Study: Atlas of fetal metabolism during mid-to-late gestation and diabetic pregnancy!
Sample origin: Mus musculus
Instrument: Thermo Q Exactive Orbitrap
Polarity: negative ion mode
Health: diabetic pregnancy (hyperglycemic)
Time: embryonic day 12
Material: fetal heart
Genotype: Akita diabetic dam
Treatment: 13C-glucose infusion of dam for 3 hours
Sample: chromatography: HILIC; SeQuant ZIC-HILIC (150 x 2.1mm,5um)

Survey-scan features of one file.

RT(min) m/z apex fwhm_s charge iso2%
1.52 309.1524 4.1e5 16 - -
1.52 892.5666 3.7e5 14 - -
1.52 484.9894 3.3e5 19 - -
1.52 473.2802 2.9e5 25 - -
1.52 870.5819 2.8e5 30 - -
1.52 527.2626 2.8e5 25 - -
1.52 295.1367 2.7e5 19 - -
1.57 255.2320 4.8e8 22 1 1
1.57 227.2006 1.7e8 19 1 1
1.57 449.1485 2.2e7 19 1 3
1.57 297.2424 8.9e6 19 1 3
1.57 269.2114 6.5e6 16 1 -
1.57 241.2163 4.9e6 22 1 -
1.57 357.2998 4.3e6 25 1 -
1.57 299.2582 3.0e6 22 1 -
1.57 329.2685 2.9e6 25 1 -
1.57 253.2166 2.1e6 19 1 47
1.57 248.0792 2.1e6 16 2 -
1.57 311.2216 1.7e6 16 1 -
1.57 298.2376 1.6e6 19 1 -
1.57 282.2793 1.3e6 30 1 -
1.57 324.2530 1.3e6 27 1 -
1.57 308.2947 1.3e6 27 1 -
1.57 356.2795 1.2e6 25 1 -
1.57 384.3107 1.2e6 28 1 -
1.57 280.2766 1.2e6 30 - -
1.57 485.1560 1.1e6 22 - -
1.57 372.2741 1.1e6 19 1 -
1.57 400.3051 1.0e6 25 1 -
1.57 401.2894 8.8e5 28 1 -
1.57 239.2005 8.7e5 19 - -
1.57 585.5081 8.5e5 16 1 -
1.57 283.2077 7.4e5 22 - -
1.57 295.2265 7.0e5 19 - -
1.57 373.2581 6.0e5 25 - -
1.57 327.2319 5.6e5 19 - -
1.57 225.1848 5.6e5 16 - -
1.57 339.2272 5.6e5 19 - -
1.57 421.2248 4.9e5 25 - -
1.57 283.2274 4.8e5 19 - -
1.57 301.2378 4.8e5 19 - -
1.57 401.3257 4.6e5 25 - -
1.57 280.2350 4.4e5 22 - -
1.57 431.3361 4.2e5 27 - -
1.57 280.3887 4.1e5 22 - -
1.57 486.3967 4.1e5 28 - -
1.57 270.2068 3.9e5 19 - -
1.57 508.4709 3.1e5 17 - -
1.57 70.8159 3.0e5 25 - -
1.57 428.2061 2.7e5 25 - -
1.57 485.2129 2.7e5 19 - -
1.61 280.2636 2.3e8 25 1 2
1.61 278.2480 6.0e7 25 1 2
1.61 199.1690 7.5e6 19 1 -
1.61 385.1773 6.9e6 25 1 7
1.61 239.0587 4.3e6 19 - -
1.61 185.1533 3.8e6 17 - -
1.61 355.1668 2.8e6 25 1 -
1.61 213.1847 2.6e6 16 1 -
1.61 255.1843 2.5e6 14 1 -
1.61 342.2637 2.3e6 27 1 -
1.61 271.2270 2.2e6 19 1 -
1.61 255.1249 1.8e6 14 1 -
1.61 283.1908 1.1e6 22 - -
1.61 255.1968 8.9e5 19 - -
1.61 197.1534 8.8e5 14 - -
1.61 340.2480 8.6e5 25 - -
1.61 283.1369 7.8e5 19 - -
1.61 313.2370 6.5e5 22 - -
1.61 227.1105 6.4e5 16 - -
1.61 469.2479 6.1e5 25 - -
1.61 373.2943 5.5e5 22 - -
1.61 241.0712 5.5e5 19 - -
1.61 315.2532 5.5e5 11 - -
1.61 371.2788 5.2e5 22 - -
1.61 70.0659 5.2e5 25 - -
1.61 326.2691 4.9e5 28 - -
1.61 241.0557 4.5e5 19 - -
1.61 240.0580 4.5e5 25 - -
1.61 183.0098 4.4e5 25 - -
1.61 547.2372 4.3e5 16 - -
1.61 403.3053 4.3e5 16 - -
1.61 322.2380 4.1e5 19 - -
1.61 211.1691 4.1e5 14 - -
1.61 267.1955 4.0e5 17 - -
1.61 428.1824 3.9e5 14 - -
1.61 279.1622 3.6e5 22 - -
1.61 277.1646 3.3e5 25 - -
1.61 528.2705 3.0e5 19 - -
1.61 209.1535 2.6e5 14 - -
1.61 375.2734 2.6e5 11 - -
1.66 254.2481 1.0e7 27 1 -
1.66 171.1376 6.2e6 14 1 -
1.66 205.1585 5.2e6 25 1 -
1.66 296.2584 5.0e6 19 1 -
1.66 292.2272 3.6e6 25 1 -
1.66 294.2426 2.3e6 22 1 -
1.66 385.1644 2.2e6 22 1 -
1.66 265.1073 2.2e6 22 1 15
1.66 280.3145 1.7e6 14 1 -
1.66 253.1439 1.2e6 14 - -
1.66 269.1387 1.1e6 22 - -
1.66 211.1327 1.1e6 17 - -
1.66 412.1879 1.1e6 25 1 -
1.66 276.2327 9.8e5 22 - -
1.66 227.2388 8.9e5 22 - -
1.66 241.1800 6.8e5 17 - -
1.66 223.0271 6.5e5 17 - -
1.66 285.2057 5.5e5 25 - -
1.66 255.1593 5.0e5 19 - -
1.66 233.1537 4.8e5 25 - -
1.66 239.1280 4.7e5 25 - -
1.66 145.0491 4.5e5 22 - -
1.66 183.1376 4.4e5 17 - -
1.66 871.4641 4.3e5 16 - -
1.66 229.1799 4.0e5 14 - -
1.66 269.1748 3.8e5 17 - -
1.66 346.1759 3.5e5 28 - -
1.66 243.1958 3.5e5 14 - -
1.66 329.2322 2.8e5 19 - -
1.70 157.1219 3.2e7 14 1 -
1.70 417.1541 8.4e6 19 1 5
1.70 314.2690 7.2e6 19 1 -
1.70 312.2534 6.5e6 22 1 -
1.70 155.1062 1.9e6 14 - -
1.70 308.2222 1.6e6 22 1 -
1.70 226.2165 1.5e6 22 1 -
1.70 401.1591 1.4e6 19 1 -
1.70 199.1326 1.4e6 17 - -
1.70 213.1483 1.0e6 17 - -
1.70 241.1437 6.9e5 19 - -
1.70 169.1219 5.7e5 19 - -
1.70 306.2062 5.1e5 14 - -
1.70 341.2428 4.9e5 17 - -
1.70 278.2998 4.6e5 19 - -
1.70 287.2217 3.7e5 17 - -
1.70 290.2117 3.5e5 14 - -
1.70 307.2112 3.3e5 17 - -
1.70 278.2003 3.0e5 19 - -
1.70 524.2759 2.9e5 19 - -
1.70 277.1432 2.8e5 27 - -
1.70 273.1335 2.7e5 25 - -
1.70 210.1488 2.7e5 19 - -
1.70 452.2767 2.6e5 17 - -
1.70 221.1023 2.5e5 17 - -
1.75 143.1062 4.4e7 14 1 -
1.75 165.0394 1.3e7 14 1 6
1.75 310.2379 3.1e6 25 1 -
1.75 166.0390 1.4e6 14 - -
1.75 326.2325 1.2e6 19 - -
1.75 227.1276 7.4e5 19 - -
1.75 198.1850 7.0e5 17 - -
1.75 500.2760 7.0e5 22 1 -
1.75 584.3554 5.7e5 17 1 -
1.75 286.2735 5.1e5 30 - -
1.75 280.1405 4.6e5 27 - -
1.75 249.1695 4.5e5 11 - -
1.75 149.0080 3.8e5 11 - -
1.75 324.2172 3.4e5 25 - -
1.75 215.1640 3.4e5 14 - -
1.75 323.2329 3.3e5 17 - -
1.75 339.2644 3.3e5 30 - -
1.80 148.9510 6.7e6 17 - -
1.80 233.0756 6.6e6 14 2 -
1.80 163.0750 6.5e6 14 1 -
1.80 328.2481 3.4e6 17 1 -
1.80 467.1586 1.8e6 14 1 -
1.80 556.3234 1.6e6 19 1 -
1.80 185.1169 1.4e6 17 - -
1.80 141.0905 1.4e6 17 - -
1.80 242.1751 1.1e6 14 - -
1.80 465.1428 5.8e5 17 - -
1.80 99.0436 5.5e5 19 - -
1.80 184.1329 4.5e5 14 - -
1.80 433.1489 4.4e5 22 - -
1.80 162.0182 4.3e5 17 - -
1.80 201.1483 4.2e5 19 - -
1.80 604.3232 4.1e5 19 - -
1.80 202.0529 3.9e5 11 - -
1.80 580.3230 3.6e5 19 - -
1.80 582.3391 3.2e5 17 - -
1.80 263.1279 2.5e5 16 - -
1.84 170.1172 2.2e6 19 1 -
1.84 431.1334 1.4e6 17 1 -
1.84 232.0678 7.4e5 16 - -
1.84 341.2795 6.0e5 25 - -
1.84 155.0698 6.0e5 19 - -
1.84 142.0983 5.0e5 8 - -
1.84 147.0831 4.4e5 11 - -
1.84 299.2692 3.4e5 11 - -
1.84 150.9468 2.9e5 14 - -
1.84 143.0884 2.6e5 17 - -
1.89 129.0906 1.7e7 14 1 -
1.89 239.1755 6.9e6 14 1 -
1.89 227.1755 2.5e6 11 1 -
1.89 415.1385 1.4e6 14 1 -
1.89 213.1119 6.7e5 19 - -
1.89 253.0710 5.8e5 14 - -
1.89 228.1595 3.1e5 14 - -
1.89 283.3128 3.0e5 14 - -
1.89 313.1186 2.9e5 11 - -
1.93 117.0906 3.6e6 11 - -
1.93 171.1012 2.0e6 14 - -
1.93 127.0749 1.3e6 11 - -
1.93 213.1596 8.9e5 8 - -
1.93 300.1806 7.3e5 8 - -
1.93 164.9766 6.1e5 11 - -
1.93 165.0178 5.8e5 14 - -
1.93 145.1219 5.3e5 11 - -
1.93 187.1326 4.9e5 14 - -
1.93 271.1909 4.8e5 11 - -
1.93 188.0374 4.5e5 8 - -
1.93 145.0855 4.5e5 11 - -
1.93 169.0856 4.3e5 22 - -
1.93 156.1015 3.9e5 14 - -
1.93 226.1437 3.5e5 11 - -
1.93 183.1012 3.3e5 16 - -
1.93 249.1125 3.2e5 11 - -
1.93 201.1119 3.1e5 19 - -
1.93 194.9874 2.7e5 11 - -
1.93 241.1070 2.5e5 14 - -
1.93 154.0857 2.5e5 16 - -
1.93 311.0760 2.4e5 14 - -
1.98 199.1439 7.4e7 8 1 -
1.98 115.0750 6.1e7 11 - -
1.98 135.0436 2.7e7 11 1 -
1.98 190.1435 2.0e7 11 1 -
1.98 254.1154 9.5e6 11 1 -
1.98 129.0542 6.2e6 11 - -
1.98 181.1333 4.8e6 8 - -
1.98 112.9840 4.1e6 8 - -
1.98 157.0855 2.5e6 11 - -
1.98 202.1072 2.2e6 11 - -
1.98 113.0593 1.7e6 11 - -
1.98 685.4328 1.5e6 11 1 -
1.98 299.1126 1.5e6 17 - -
1.98 200.1280 1.3e6 11 - -
1.98 243.1592 1.1e6 11 - -
1.98 257.1748 1.1e6 11 - -
1.98 185.0805 1.0e6 11 - -
1.98 173.1169 7.9e5 16 - -
1.98 139.0749 7.4e5 11 - -
1.98 143.0698 7.2e5 20 - -
1.98 283.1179 6.8e5 17 - -
1.98 159.1012 6.8e5 16 - -
1.98 187.0962 6.3e5 22 - -
1.98 149.0592 5.2e5 11 - -
1.98 229.1435 4.7e5 17 - -
1.98 214.1435 4.5e5 8 - -
1.98 146.0232 4.2e5 8 - -
1.98 217.1069 4.1e5 8 - -
1.98 215.1275 3.8e5 11 - -
1.98 189.1119 3.8e5 16 - -
1.98 173.0805 3.2e5 11 - -
1.98 257.1384 3.0e5 22 - -
1.98 215.0912 2.9e5 11 - -
1.98 201.0755 2.8e5 17 - -
1.98 227.0914 2.6e5 14 - -
1.98 261.1337 2.5e5 8 - -
2.02 101.0593 3.2e6 42 1 -
2.07 103.0385 3.6e5 24 - -
2.07 151.0385 3.0e5 43 - -
2.07 188.0915 2.7e5 24 - -
2.12 186.1121 9.8e5 61 - -
2.12 115.0384 4.0e5 39 - -
2.17 91.0205 2.6e6 24 1 3
2.17 179.0100 1.2e6 24 - -
2.17 665.2992 1.1e6 18 1 10
2.17 103.0749 8.4e5 24 1 -
2.17 206.0211 2.9e5 24 - -
2.17 150.0028 2.7e5 24 - -
2.22 166.0529 3.6e6 15 - -
2.27 121.0097 1.1e6 15 - -
2.27 121.1339 4.1e5 18 - -
2.32 121.0279 6.3e8 37 1 -
2.32 122.0312 4.8e7 37 1 -
2.32 77.0380 1.8e6 31 1 -
2.32 93.0331 2.8e5 40 - -
2.37 121.0637 3.7e6 15 1 -
2.37 121.0338 1.6e6 37 - -
2.37 121.0207 8.8e5 28 - -
2.37 121.0071 5.7e5 12 1 -
2.37 361.0447 2.9e5 56 - -
2.42 121.0188 1.6e6 31 - -
2.42 121.0351 1.3e6 34 - -
2.42 242.9817 6.5e5 47 1 -
2.47 166.0528 3.7e6 19 - -
2.47 121.0625 2.4e6 13 - -
2.47 120.9921 1.4e6 40 - -
2.47 121.0464 1.4e6 34 1 -
2.47 121.0365 1.4e6 37 - -
2.47 117.0541 8.3e5 50 - -
2.47 154.9970 6.2e5 19 - -
2.52 121.0131 5.7e6 16 1 -
2.52 121.0314 2.4e6 40 - -
2.52 121.0450 1.2e6 25 1 -
2.58 121.0412 3.7e6 16 - -
2.63 87.0436 1.5e6 38 - -
2.63 125.0338 3.1e5 40 - -
2.68 121.0141 3.6e6 15 - -
2.74 166.0528 4.0e6 34 - -
2.79 85.0280 4.3e5 50 - -
2.84 121.0145 2.2e6 12 - -
2.84 121.0642 1.1e6 25 - -
2.95 217.0025 1.6e6 47 1 32
2.95 133.9902 5.7e5 28 - -
2.99 138.0180 3.4e5 41 - -
3.26 73.0280 6.1e5 13 - -
3.32 121.0279 3.4e7 16 - -
3.32 111.0185 1.5e6 29 1 -
3.32 87.0073 9.2e5 35 1 -
3.42 218.1023 7.8e6 60 1 1
3.42 73.0280 6.7e5 29 1 -
3.42 437.2124 5.7e5 48 1 4
3.42 240.0842 2.5e5 57 1 -
3.47 103.0385 3.1e6 38 - -
3.63 134.0457 1.6e6 45 1 -
3.63 89.0229 5.3e5 23 - -
3.63 130.0494 4.1e5 48 1 -
3.69 166.0165 8.2e5 42 1 4
3.69 190.0707 2.9e5 48 1 -
3.74 103.0385 7.7e6 25 1 1
3.79 92.0329 1.8e6 10 - -
3.79 181.0493 9.4e5 35 1 -
3.79 196.0272 5.0e5 38 - -
3.79 298.1050 4.7e5 61 1 -
3.85 89.0318 3.5e5 13 - -
3.85 181.0258 3.1e5 54 1 -
3.90 89.0319 7.7e5 13 - -
3.95 89.0229 1.0e8 13 1 8
3.95 164.0702 4.1e6 26 1 -
3.95 183.0414 6.8e5 48 1 -
3.95 160.0600 5.6e5 48 - -
3.95 178.0166 4.4e5 38 1 -
3.95 92.0421 2.8e5 22 - -
3.95 82.9526 2.5e5 22 - -
4.01 90.0262 1.2e7 29 1 3
4.01 89.0350 2.6e5 13 1 21
4.06 89.0229 1.1e8 23 1 7
4.06 187.0405 1.1e6 29 1 11
4.06 190.0506 4.4e5 29 1 8
4.06 186.0442 2.9e5 26 1 74
4.11 166.0529 3.7e6 67 - -
4.16 94.9791 6.3e5 120 - -
4.16 89.0454 4.8e5 16 1 6
4.22 92.0329 2.5e7 36 - -
4.22 135.0647 4.7e6 29 1 1
4.22 89.0138 1.2e6 17 - -
4.22 89.0328 1.1e6 20 1 3
4.22 360.0703 9.6e5 42 1 3
4.27 89.0260 5.0e5 29 - -
4.27 92.0231 2.8e5 26 - -
4.33 89.0229 1.0e8 26 1 -
4.33 94.9791 8.8e5 64 - -
4.33 91.0385 4.1e5 36 1 -
4.33 135.0298 3.0e5 23 1 -
4.39 152.0008 1.5e6 17 1 5
4.39 89.0145 5.7e5 14 - -
4.39 89.0451 4.8e5 14 - -
4.44 128.0338 1.0e6 39 1 3
4.50 146.9645 1.9e6 10 - -
4.50 306.0570 7.5e5 16 1 5
4.55 119.0335 2.6e5 48 1 -
4.60 130.0858 6.9e6 39 1 -
4.60 217.0818 8.6e5 29 1 10
4.60 273.0754 4.1e5 25 - -
4.60 176.0551 3.0e5 32 1 -
4.60 280.0777 2.8e5 22 1 13
4.76 155.0084 8.2e5 31 1 5
4.81 390.1329 6.1e5 35 1 4
4.81 202.1072 3.2e5 41 1 -
4.86 178.0707 4.6e5 31 1 -
4.86 139.0134 2.7e5 25 1 -
4.91 146.0444 2.9e6 22 1 66
5.07 203.0813 1.8e6 28 1 -
5.12 124.9899 2.8e5 25 - -
5.12 399.1698 2.4e5 19 1 -
5.17 199.0457 6.4e5 22 - -
5.23 199.0363 1.1e8 31 1 1
5.23 399.0812 4.6e7 28 1 3
5.23 421.0632 7.2e5 41 1 3
5.23 599.1255 4.1e5 22 1 -
5.23 80.9728 3.9e5 28 - -
5.28 621.1075 1.2e6 28 1 6
5.28 199.0070 7.6e5 31 1 -
5.28 199.0698 5.6e5 16 1 -
5.28 410.1241 5.5e5 44 1 -
5.28 407.0669 4.1e5 25 1 -
5.28 610.1684 3.7e5 34 1 9
5.33 199.0467 6.0e5 22 - -
5.38 191.0185 9.2e6 35 1 1
5.38 391.0636 4.9e6 25 1 3
5.44 129.0178 3.3e6 38 1 1
5.44 383.0455 9.2e5 25 1 5
5.44 163.0598 3.7e5 35 1 -
5.44 198.9626 3.4e5 15 - -
5.44 242.0772 3.1e5 28 1 -
5.48 171.0649 4.8e5 35 1 -
5.54 116.0702 4.9e6 25 1 -
5.54 187.0962 6.5e5 28 1 -
